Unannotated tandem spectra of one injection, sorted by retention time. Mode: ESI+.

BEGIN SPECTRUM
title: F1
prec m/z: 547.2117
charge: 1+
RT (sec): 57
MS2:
205.097|29,
188.071|100,
146.060|13
END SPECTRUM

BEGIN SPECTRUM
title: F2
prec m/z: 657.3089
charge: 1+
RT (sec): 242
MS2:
657.310|83,
495.253|19,
420.096|7,
416.872|7,
333.204|100,
161.890|6,
58.041|5
END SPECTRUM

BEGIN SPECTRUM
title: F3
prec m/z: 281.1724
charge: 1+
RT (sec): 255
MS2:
281.172|100,
270.323|5,
245.153|7,
121.066|4,
109.101|7,
107.086|8,
105.069|5,
101.060|5,
95.086|13,
93.070|6,
86.097|6,
83.085|6,
81.070|13,
72.081|6,
71.937|4,
69.070|7
END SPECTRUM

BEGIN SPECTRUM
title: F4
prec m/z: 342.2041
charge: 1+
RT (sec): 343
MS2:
342.204|100,
183.157|4,
105.069|4
END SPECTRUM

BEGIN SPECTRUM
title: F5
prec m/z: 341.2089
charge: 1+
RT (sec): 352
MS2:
341.209|100,
272.807|6,
272.776|7,
250.066|6,
243.244|10,
203.947|6,
189.018|6,
95.085|5,
81.070|6,
67.054|4,
54.011|5
END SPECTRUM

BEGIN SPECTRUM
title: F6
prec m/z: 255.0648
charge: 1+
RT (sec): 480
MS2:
255.065|8,
195.029|100,
177.018|11,
109.028|10,
81.034|4
END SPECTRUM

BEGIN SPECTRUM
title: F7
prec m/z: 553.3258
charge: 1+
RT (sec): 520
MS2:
553.326|100,
416.193|16,
401.242|29,
401.170|28,
387.191|73,
373.176|28,
373.136|5,
361.139|31,
347.124|12,
343.202|6,
332.100|7,
331.125|8,
331.091|9,
293.076|13,
253.039|4,
91.871|4,
62.982|30
END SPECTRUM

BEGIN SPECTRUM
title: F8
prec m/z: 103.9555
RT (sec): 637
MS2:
89.966|2,
62.929|100,
60.081|6
END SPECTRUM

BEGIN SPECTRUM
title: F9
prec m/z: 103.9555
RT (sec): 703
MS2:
62.929|100,
60.081|17
END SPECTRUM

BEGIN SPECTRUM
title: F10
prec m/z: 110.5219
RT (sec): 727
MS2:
108.958|2,
97.010|12,
96.009|8,
90.948|4,
88.004|24,
87.004|100,
77.999|16,
72.937|4,
69.934|4,
56.965|2
END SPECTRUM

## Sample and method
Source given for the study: environmental samples
Instrument: Q Exactive
Preparation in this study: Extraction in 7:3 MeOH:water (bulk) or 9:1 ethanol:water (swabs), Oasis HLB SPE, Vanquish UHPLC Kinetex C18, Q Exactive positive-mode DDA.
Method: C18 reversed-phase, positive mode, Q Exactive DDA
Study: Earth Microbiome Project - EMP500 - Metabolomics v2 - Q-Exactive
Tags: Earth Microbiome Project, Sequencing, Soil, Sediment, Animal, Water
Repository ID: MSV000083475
